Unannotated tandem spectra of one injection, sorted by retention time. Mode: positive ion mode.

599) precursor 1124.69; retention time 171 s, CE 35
994.56	8
995.63	7
1065.61	93
1066.59	100
1105.66	21
1106.60	28

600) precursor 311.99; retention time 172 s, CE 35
177.04	5
179.00	4
203.99	22
206.08	9
210.12	5
211.10	8
246.04	58
247.14	16
248.04	27
269.90	58
283.26	14
284.02	100

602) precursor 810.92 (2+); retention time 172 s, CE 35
665.85	11
666.58	7
680.01	81
680.95	9
722.61	21
736.35	100
737.02	58
788.02	31
792.77	7
793.62	9
1065.52	13
1164.52	25
1165.60	9
1221.55	7

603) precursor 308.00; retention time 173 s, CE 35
175.10	8
201.97	28
208.09	8
209.12	8
244.08	89
245.05	13
265.94	52
280.01	100

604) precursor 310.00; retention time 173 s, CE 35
177.09	5
202.03	8
203.96	20
208.10	5
209.05	6
244.03	28
245.98	60
247.19	6
267.88	55
281.97	100

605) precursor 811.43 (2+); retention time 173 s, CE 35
666.19	14
679.79	18
680.46	50
722.38	7
723.11	15
736.30	37
736.98	100
788.19	22
788.99	7
793.48	12
801.73	8
1065.45	7
1164.52	15
1165.57	15

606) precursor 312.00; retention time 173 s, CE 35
176.97	5
204.03	19
205.99	9
210.08	5
211.13	8
245.48	5
246.10	65
247.10	13
248.07	29
249.13	5
269.96	60
283.16	11
284.06	100

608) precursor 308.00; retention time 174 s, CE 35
175.06	7
201.98	28
208.08	6
209.06	9
244.06	91
245.07	15
266.00	52
280.08	100

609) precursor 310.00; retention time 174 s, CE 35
177.05	5
202.01	10
203.95	16
209.12	6
244.04	29
245.22	6
246.04	56
247.12	8
267.91	52
281.98	100

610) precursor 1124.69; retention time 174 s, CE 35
994.53	7
995.65	7
1065.62	99
1066.63	100
1105.68	22
1106.65	25

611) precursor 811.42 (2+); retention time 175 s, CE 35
666.31	14
679.97	24
680.61	49
722.86	12
728.09	7
736.79	100
737.65	28
788.32	18
789.00	8
802.11	8
1065.41	7
1066.50	9
1164.58	10
1165.58	24

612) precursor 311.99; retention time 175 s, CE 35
176.96	8
203.98	19
206.08	8
210.11	6
211.12	7
245.26	5
246.05	63
247.10	15
248.03	33
249.11	5
269.91	58
283.20	14
284.04	100

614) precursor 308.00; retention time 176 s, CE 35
175.06	9
202.09	30
208.07	7
209.11	9
244.05	77
245.14	13
265.99	48
280.02	100

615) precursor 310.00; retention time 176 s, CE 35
202.08	11
204.04	20
208.15	4
209.18	6
244.02	26
245.07	5
246.05	54
247.11	8
267.96	53
282.01	100

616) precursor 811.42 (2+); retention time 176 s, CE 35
665.79	7
666.41	9
680.14	58
680.99	7
722.67	13
736.59	100
737.56	20
787.82	9
788.43	12
793.21	7
801.77	6
1164.54	16
1165.56	12
1221.56	8

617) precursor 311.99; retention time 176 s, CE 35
177.06	5
203.98	19
206.07	9
210.08	6
211.17	6
245.35	8
246.11	55
247.09	18
248.01	29
249.11	4
269.14	7
269.95	48
283.18	15
284.05	100

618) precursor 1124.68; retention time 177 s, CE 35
994.57	5
995.64	8
1038.66	5
1065.64	73
1066.65	100
1096.71	4
1105.65	17
1106.66	31

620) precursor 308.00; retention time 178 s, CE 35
174.96	9
202.04	30
208.16	7
209.19	7
244.11	83
245.11	11
265.97	53
280.05	100

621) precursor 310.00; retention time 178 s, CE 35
177.08	4
202.10	7
203.96	16
208.09	5
209.07	4
244.04	26
245.30	7
246.01	58
247.03	10
267.89	51
282.04	100

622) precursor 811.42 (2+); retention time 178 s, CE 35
666.04	11
680.10	47
681.04	8
722.61	11
727.95	7
736.61	100
737.50	12
787.79	8
788.51	12
793.21	8
1065.49	8
1164.51	16
1165.53	10
1221.58	5

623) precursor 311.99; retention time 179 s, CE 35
177.02	6
204.04	19
206.02	9
210.09	7
211.16	6
245.24	5
246.09	57
247.04	17
248.03	31
249.01	4
269.16	6
269.96	55
283.23	18
284.04	100

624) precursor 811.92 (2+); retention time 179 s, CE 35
666.26	9
680.28	36
680.89	11
681.51	6
722.80	11
736.95	100
737.96	8
788.35	12
789.02	7
793.67	6
802.25	6
1066.53	6
1165.55	17
1166.53	6

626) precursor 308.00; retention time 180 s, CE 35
175.11	8
202.00	29
208.09	6
209.19	9
244.00	89
245.00	12
265.90	53
280.00	100

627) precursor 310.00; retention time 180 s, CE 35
176.97	5
202.03	10
204.05	17
208.05	6
209.08	6
211.07	4
244.00	30
245.18	12
246.09	58
247.10	8
267.95	54
281.18	5
282.06	100

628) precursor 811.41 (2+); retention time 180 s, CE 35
666.09	16
679.80	25
680.50	39
722.67	15
736.32	47
736.96	100
788.24	22
789.05	8
793.20	8
1065.49	8
1164.55	15
1165.56	15
1221.50	6
1222.51	7

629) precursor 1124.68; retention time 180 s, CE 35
994.69	6
995.64	7
1065.68	100
1066.64	88
1105.64	24
1106.65	22

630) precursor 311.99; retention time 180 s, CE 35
177.09	6
179.12	4
203.98	19
205.96	9
210.12	5
211.20	6
246.05	62
247.03	11
248.02	30
249.08	5
269.85	56
283.17	11
284.00	100

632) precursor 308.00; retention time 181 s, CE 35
175.12	7
202.02	26
208.18	8
209.16	8
244.05	89
245.14	12
266.01	56
280.03	100

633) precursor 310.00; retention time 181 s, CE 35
176.97	5
202.01	8
204.05	20
209.07	5
244.04	29
245.09	5
246.01	58
247.12	8
267.89	49
281.99	100

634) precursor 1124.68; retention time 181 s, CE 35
994.64	5
995.59	7
1065.67	61
1066.62	100
1105.64	14
1106.63	24

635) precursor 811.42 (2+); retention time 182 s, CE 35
666.47	13
680.21	53
681.07	12
723.07	12
736.73	100
737.39	27
788.20	21
789.00	8
793.45	9
1066.50	7
1164.55	11
1165.58	15
1166.58	6
1222.54	8

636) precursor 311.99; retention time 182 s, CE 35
177.02	6
203.98	18
206.01	12
208.15	4
210.11	6
211.17	6
245.10	4
246.07	62
247.10	18
248.04	30
249.06	4
269.92	56
283.14	16
284.05	100

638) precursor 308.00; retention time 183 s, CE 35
175.10	10
202.06	25
208.11	7
209.11	8
244.04	100
245.13	14
265.91	56
280.00	100

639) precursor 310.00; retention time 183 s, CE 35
177.08	5
202.05	8
204.02	19
208.10	5
209.08	6
244.08	28
245.25	10
246.09	56
247.13	8
267.94	53
281.90	100

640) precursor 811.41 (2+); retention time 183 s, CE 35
666.16	14
680.34	60
722.74	11
736.77	100
737.51	18
788.33	16
793.82	6
801.83	5
1065.47	6
1066.54	6
1164.46	10
1165.61	18
1166.67	6
1222.63	5

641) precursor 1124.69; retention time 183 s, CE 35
995.60	6
1065.66	39
1066.62	100
1105.81	11
1106.63	23

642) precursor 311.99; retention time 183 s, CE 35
177.07	6
204.02	21
206.06	10
210.24	5
211.17	7
245.15	5
246.05	59
247.06	14
248.09	33
249.16	4
269.19	6
269.95	53
283.14	15
283.97	100

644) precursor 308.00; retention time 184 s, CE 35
175.03	9
201.96	30
208.10	9
209.12	10
244.02	90
245.09	11
265.98	57
280.04	100

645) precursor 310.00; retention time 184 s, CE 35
177.11	5
202.00	9
204.02	16
208.13	4
209.10	7
244.08	28
245.12	10
246.04	59
247.15	8
267.88	52
282.01	100

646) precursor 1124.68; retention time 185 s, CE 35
994.57	7
995.66	7
1065.67	100
1066.59	100
1105.67	22
1106.66	25

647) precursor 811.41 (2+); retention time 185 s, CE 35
666.55	8
680.12	50
681.00	9
722.70	12
736.63	100
737.47	22
788.23	17
793.30	6
1065.47	7
1066.46	6
1164.58	14
1165.62	12
1221.54	5
1222.60	6

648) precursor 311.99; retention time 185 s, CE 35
177.07	7
203.97	22
206.09	10
209.15	4
210.10	7
211.11	7
245.19	6
246.10	63
247.11	16
248.06	32
269.14	8
270.02	51
283.11	22
283.96	100

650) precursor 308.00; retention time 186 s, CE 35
175.13	8
180.19	4
202.09	26
208.05	7
209.16	8
244.05	87
245.16	12
265.92	55
280.02	100

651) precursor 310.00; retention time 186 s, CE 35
177.09	6
202.04	8
203.96	16
208.16	5
209.08	4
244.06	28
245.03	6
246.05	55
247.15	9
267.88	48
282.01	100

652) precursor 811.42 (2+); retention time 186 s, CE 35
665.88	7
666.56	6
679.90	27
680.54	25
722.65	11
736.58	100
737.47	11
788.13	20
793.21	6
801.69	5
1065.46	7
1164.52	16
1165.58	9
1221.52	6

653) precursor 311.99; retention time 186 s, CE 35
177.09	5
203.99	19
205.99	9
210.16	5
211.16	5
246.02	53
247.08	12
248.15	25
249.16	6
269.98	45
283.13	8
284.08	100

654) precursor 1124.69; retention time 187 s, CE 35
994.53	7
995.52	7
1065.63	86
1066.60	100
1105.63	20
1106.60	27

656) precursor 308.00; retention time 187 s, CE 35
175.11	9
201.97	28
208.10	6
209.10	9
244.05	91
245.12	12
265.98	53
279.97	100

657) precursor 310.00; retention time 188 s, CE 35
177.15	5
202.01	9
203.92	20
208.14	6
209.19	6
244.08	28
245.19	7
246.07	53
247.09	8
267.94	50
282.01	100

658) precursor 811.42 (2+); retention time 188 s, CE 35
666.55	12
680.24	51
681.05	8
722.74	10
728.18	6
736.75	100
737.54	22
788.25	16
789.03	6
793.50	8
1066.52	5
1164.48	9
1165.56	13
1222.63	6

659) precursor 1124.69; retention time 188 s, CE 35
994.62	7
995.71	6
1037.73	5
1065.68	100
1066.63	93
1096.61	5
1105.63	22
1106.63	26

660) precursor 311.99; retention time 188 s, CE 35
177.04	7
203.99	19
206.06	8
210.16	6
211.17	6
246.05	60
247.10	18
248.06	32
249.12	5
269.96	63
283.18	14
284.12	100

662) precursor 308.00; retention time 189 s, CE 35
174.97	9
180.09	5
202.05	31
208.12	9
209.09	10
244.09	97
245.05	14
265.95	58
279.97	100

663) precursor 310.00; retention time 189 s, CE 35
177.04	5
202.02	10
204.01	21
208.07	5
209.12	7
244.07	33
245.14	8
246.08	60
247.11	9
267.95	55
281.31	8
281.97	100

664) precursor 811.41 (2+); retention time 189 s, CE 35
666.07	13
680.10	59
680.86	13
722.65	11
727.87	7
736.34	56
737.06	100
788.10	20
788.89	7
793.41	15
1065.57	8
1164.47	15
1165.48	17
1221.56	9

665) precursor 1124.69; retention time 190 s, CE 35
994.59	7
995.60	7
1065.65	76
1066.61	100
1105.61	18
1106.63	24

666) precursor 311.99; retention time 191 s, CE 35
177.00	7
204.01	19
206.04	9
208.14	4
210.11	6
211.13	6
246.11	65
247.10	17
248.06	33
249.12	5
269.91	67
283.02	12
284.08	100

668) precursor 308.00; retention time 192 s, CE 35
175.12	7
202.00	27
208.19	6
209.10	9
244.02	86
245.09	13
265.97	51
280.02	100

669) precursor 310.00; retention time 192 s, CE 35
177.14	6
202.07	8
203.92	20
208.15	5
209.10	7
244.03	31
245.14	10
246.04	60
247.04	9
267.89	54
281.31	10
282.04	100

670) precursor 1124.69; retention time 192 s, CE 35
994.59	7
995.61	6
1065.67	100
1066.62	85
1105.61	21
1106.60	23

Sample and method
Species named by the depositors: Brassica oleracea var. capitata
Instrument: LTQ-FT (Thermo Fisher Scientific)
Run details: treatment: 6t compost; tissue: leaf; cultivar: YR Seisyun
Project: Effect of compost for cabbage metabolites
Repository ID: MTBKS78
